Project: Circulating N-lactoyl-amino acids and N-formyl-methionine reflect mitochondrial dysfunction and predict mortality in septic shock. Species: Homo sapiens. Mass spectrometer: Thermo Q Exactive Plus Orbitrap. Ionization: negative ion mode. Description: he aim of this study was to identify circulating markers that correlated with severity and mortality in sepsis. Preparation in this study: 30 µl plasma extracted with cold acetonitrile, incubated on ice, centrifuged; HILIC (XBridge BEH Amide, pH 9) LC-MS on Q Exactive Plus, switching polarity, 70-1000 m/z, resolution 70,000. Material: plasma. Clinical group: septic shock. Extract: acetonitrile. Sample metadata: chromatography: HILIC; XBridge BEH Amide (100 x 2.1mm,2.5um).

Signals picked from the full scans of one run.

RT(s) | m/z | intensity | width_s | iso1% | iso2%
332 | 170.033 | 2.4e5 | 6 | - | -
332 | 538.925 | 2.4e5 | 8 | - | -
332 | 326.940 | 2.2e5 | 8 | - | -
332 | 511.984 | 2.2e5 | 5 | - | -
332 | 718.849 | 2.1e5 | 6 | - | -
332 | 184.535 | 2.1e5 | 6 | - | -
332 | 92.048 | 2.1e5 | 7 | - | -
332 | 147.017 | 2.0e5 | 7 | - | -
332 | 169.002 | 2.0e5 | 6 | - | -
332 | 506.011 | 1.9e5 | 6 | - | -
332 | 424.917 | 1.8e5 | 5 | - | -
332 | 339.961 | 1.8e5 | 7 | - | -
332 | 437.938 | 1.8e5 | 6 | - | -
332 | 217.051 | 1.7e5 | 3 | - | -
332 | 194.046 | 1.7e5 | 6 | - | -
332 | 143.978 | 1.7e5 | 14 | - | -
332 | 316.031 | 1.6e5 | 6 | - | -
332 | 244.994 | 1.6e5 | 6 | - | -
332 | 484.938 | 1.5e5 | 7 | - | -
332 | 579.925 | 1.5e5 | 5 | - | -
332 | 609.962 | 1.5e5 | 5 | - | -
332 | 88.043 | 1.4e5 | 5 | - | -
332 | 119.045 | 1.3e5 | 9 | - | -
332 | 190.024 | 1.3e5 | 5 | - | -
332 | 158.923 | 1.2e5 | 13 | - | -
332 | 344.969 | 1.2e5 | 6 | - | -
332 | 187.997 | 1.1e5 | 5 | - | -
332 | 88.013 | 1.1e5 | 8 | - | -
332 | 816.825 | 1.1e5 | 6 | - | -
332 | 636.903 | 1.0e5 | 5 | - | -
332 | 584.933 | 1.0e5 | 5 | - | -
332 | 253.093 | 9.4e4 | 7 | - | -
332 | 582.914 | 9.3e4 | 7 | - | -
332 | 367.966 | 8.7e4 | 5 | - | -
332 | 122.960 | 7.7e4 | 14 | - | -
332 | 540.923 | 7.3e4 | 6 | - | -
332 | 285.993 | 7.1e4 | 7 | - | -
332 | 88.068 | 6.3e4 | 7 | - | -
332 | 94.030 | 6.2e4 | 15 | - | -
332 | 744.777 | 5.1e4 | 9 | - | -
334 | 172.012 | 5.9e5 | 6 | - | -
334 | 191.007 | 2.8e5 | 7 | - | -
334 | 648.854 | 2.8e5 | 15 | 20 | -
334 | 260.076 | 2.4e5 | 5 | - | -
334 | 170.043 | 1.6e5 | 7 | - | -
334 | 442.946 | 1.5e5 | 6 | - | -
334 | 293.919 | 1.3e5 | 12 | - | -
334 | 620.871 | 1.2e5 | 6 | - | -
334 | 115.984 | 1.1e5 | 18 | - | -
334 | 438.905 | 9.1e4 | 9 | - | -
334 | 222.048 | 8.5e4 | 8 | - | -
334 | 369.008 | 7.9e4 | 5 | - | -
334 | 629.861 | 7.8e4 | 9 | - | -
334 | 129.968 | 6.5e4 | 12 | - | -
334 | 494.853 | 5.4e4 | 12 | - | -
334 | 239.951 | 5.2e4 | 8 | - | -
334 | 125.960 | 5.0e4 | 7 | - | -
335 | 133.081 | 8.9e5 | 6 | - | -
335 | 550.878 | 4.2e5 | 14 | 15 | -
335 | 311.938 | 3.6e5 | 13 | - | -
335 | 266.055 | 2.7e5 | 7 | - | -
335 | 263.095 | 2.5e5 | 5 | - | -
335 | 342.153 | 1.4e5 | 7 | - | -
335 | 423.994 | 1.4e5 | 5 | - | -
335 | 427.012 | 1.3e5 | 6 | - | -
335 | 411.913 | 1.2e5 | 13 | - | -
335 | 329.035 | 1.2e5 | 5 | - | -
335 | 391.897 | 1.1e5 | 13 | - | -
335 | 690.809 | 1.1e5 | 13 | - | -
335 | 143.108 | 1.0e5 | 32 | - | -
335 | 326.016 | 1.0e5 | 5 | - | -
335 | 328.901 | 8.8e4 | 14 | - | -
335 | 356.923 | 6.5e4 | 12 | - | -
335 | 715.839 | 6.4e4 | 6 | - | -
335 | 129.092 | 6.0e4 | 15 | - | -
335 | 258.945 | 5.9e4 | 7 | - | -
335 | 533.882 | 5.5e4 | 7 | - | -
335 | 842.753 | 5.2e4 | 12 | - | -
336 | 490.857 | 5.9e5 | 16 | - | -
336 | 168.078 | 4.9e5 | 12 | - | -
336 | 157.004 | 2.9e5 | 14 | - | -
336 | 299.102 | 2.8e5 | 5 | - | -
336 | 160.993 | 2.3e5 | 13 | - | -
336 | 412.908 | 1.4e5 | 15 | - | -
336 | 742.778 | 9.1e4 | 13 | - | -
336 | 171.139 | 5.7e4 | 11 | - | -
336 | 100.041 | 5.5e4 | 20 | - | -
336 | 590.813 | 5.0e4 | 18 | - | -
337 | 156.928 | 4.9e5 | 6 | - | -
337 | 115.051 | 3.8e5 | 6 | - | -
337 | 311.099 | 3.5e5 | 5 | - | -
337 | 116.979 | 2.6e5 | 19 | - | -
337 | 371.120 | 2.2e5 | 5 | - | -
337 | 238.093 | 1.6e5 | 10 | - | -
337 | 384.037 | 1.2e5 | 5 | - | -
337 | 394.859 | 9.5e4 | 7 | - | -
337 | 644.800 | 9.2e4 | 16 | - | -
337 | 90.010 | 7.7e4 | 23 | - | -
337 | 352.868 | 5.9e4 | 9 | - | -
337 | 113.036 | 5.7e4 | 8 | - | -
337 | 199.171 | 5.6e4 | 7 | - | -
337 | 136.040 | 4.6e4 | 7 | - | -
338 | 179.038 | 6.9e5 | 5 | - | -
338 | 271.114 | 5.0e5 | 13 | - | -
338 | 271.071 | 4.3e5 | 5 | - | -
338 | 277.134 | 3.3e5 | 13 | - | -
338 | 286.060 | 2.6e5 | 6 | - | -
338 | 137.024 | 2.4e5 | 12 | - | -
338 | 350.870 | 2.1e5 | 7 | - | -
338 | 205.083 | 2.0e5 | 5 | - | -
338 | 292.081 | 1.8e5 | 6 | - | -
338 | 201.088 | 1.8e5 | 8 | - | -
338 | 296.883 | 1.2e5 | 7 | - | -
338 | 265.075 | 1.1e5 | 8 | - | -
338 | 314.005 | 9.8e4 | 5 | - | -
338 | 114.028 | 9.7e4 | 6 | - | -
338 | 145.062 | 8.6e4 | 8 | - | -
338 | 227.104 | 8.5e4 | 6 | - | -
338 | 181.061 | 6.4e4 | 5 | - | -
338 | 546.824 | 5.3e4 | 6 | - | -
338 | 223.083 | 5.0e4 | 7 | - | -
339 | 248.065 | 6.9e5 | 5 | - | -
339 | 103.040 | 6.0e5 | 16 | - | -
339 | 199.001 | 4.2e5 | 6 | - | -
339 | 327.153 | 4.1e5 | 6 | - | -
339 | 149.046 | 3.4e5 | 11 | - | -
339 | 318.096 | 2.8e5 | 5 | - | -
339 | 203.104 | 1.8e5 | 5 | - | -
339 | 268.104 | 1.4e5 | 10 | - | -
339 | 394.955 | 1.3e5 | 5 | - | -
339 | 448.847 | 1.1e5 | 7 | - | -
339 | 157.062 | 1.1e5 | 7 | - | -
339 | 151.061 | 8.8e4 | 22 | - | -
339 | 199.013 | 7.7e4 | 5 | - | -
339 | 97.965 | 7.5e4 | 19 | - | -
339 | 150.056 | 5.9e4 | 8 | - | -
339 | 180.034 | 4.3e4 | 6 | - | -
341 | 146.082 | 9.1e5 | 6 | - | -
341 | 252.893 | 4.6e5 | 7 | - | -
341 | 156.007 | 4.4e5 | 5 | - | -
341 | 116.960 | 4.2e5 | 8 | - | -
341 | 236.861 | 4.0e5 | 6 | - | -
341 | 218.007 | 3.3e5 | 5 | - | -
341 | 174.017 | 3.2e5 | 5 | - | -
341 | 160.949 | 2.6e5 | 7 | - | -
341 | 182.970 | 2.1e5 | 5 | - | -
341 | 95.986 | 1.9e5 | 6 | - | -
341 | 196.926 | 1.9e5 | 9 | - | -
341 | 212.160 | 1.8e5 | 6 | - | -
341 | 155.046 | 1.8e5 | 6 | - | -
341 | 269.088 | 1.4e5 | 5 | - | -
341 | 150.023 | 1.4e5 | 8 | - | -
341 | 72.970 | 1.1e5 | 5 | - | -
341 | 254.891 | 9.6e4 | 6 | - | -
341 | 175.025 | 6.7e4 | 5 | - | -
342 | 129.019 | 6.9e5 | 8 | - | -
342 | 72.009 | 6.6e5 | 6 | - | -
342 | 117.019 | 4.3e5 | 5 | - | -
342 | 105.019 | 3.7e5 | 7 | - | -
342 | 145.051 | 3.5e5 | 12 | - | -
342 | 72.993 | 1.9e5 | 8 | - | -
342 | 313.057 | 1.6e5 | 5 | - | -
342 | 99.045 | 1.6e5 | 7 | - | -
343 | 94.981 | 8.5e5 | 5 | - | -
343 | 336.971 | 7.0e5 | 3 | - | -
343 | 132.067 | 3.9e5 | 4 | - | -
343 | 76.970 | 1.3e5 | 5 | - | -
343 | 84.009 | 8.5e4 | 12 | - | -
343 | 98.949 | 4.2e4 | 5 | - | -
344 | 196.983 | 6.8e5 | 5 | - | -
344 | 282.057 | 6.6e5 | 5 | - | -
344 | 209.054 | 5.9e5 | 5 | - | -
344 | 171.028 | 3.8e5 | 15 | - | -
344 | 198.027 | 2.6e5 | 6 | - | -
344 | 582.981 | 2.4e5 | 12 | - | -
345 | 238.031 | 7.7e5 | 7 | - | -
345 | 442.993 | 6.0e5 | 6 | - | -
345 | 508.965 | 5.1e5 | 6 | - | -
345 | 170.044 | 4.9e5 | 7 | - | -
345 | 672.970 | 4.7e5 | 7 | - | -
345 | 524.996 | 4.0e5 | 7 | - | -
345 | 364.060 | 3.9e5 | 7 | - | -
345 | 70.339 | 2.8e5 | 21 | - | -
345 | 664.984 | 2.5e5 | 9 | - | -
345 | 141.048 | 2.0e5 | 7 | - | -
345 | 97.027 | 2.0e5 | 9 | - | -
345 | 337.060 | 1.8e5 | 7 | - | -
346 | 82.003 | 9.0e5 | 6 | - | -
346 | 731.013 | 8.2e5 | 9 | - | -
346 | 568.050 | 8.2e5 | 6 | - | -
346 | 484.040 | 6.3e5 | 7 | - | -
346 | 650.053 | 5.7e5 | 7 | - | -
346 | 566.043 | 5.0e5 | 6 | - | -
346 | 813.016 | 4.5e5 | 9 | - | -
346 | 754.973 | 3.2e5 | 7 | - | -
346 | 732.057 | 2.7e5 | 6 | - | -
346 | 386.771 | 2.6e5 | 16 | - | -
346 | 362.033 | 2.0e5 | 5 | - | -
346 | 623.983 | 1.8e5 | 10 | - | -
346 | 918.980 | 1.8e5 | 6 | - | -
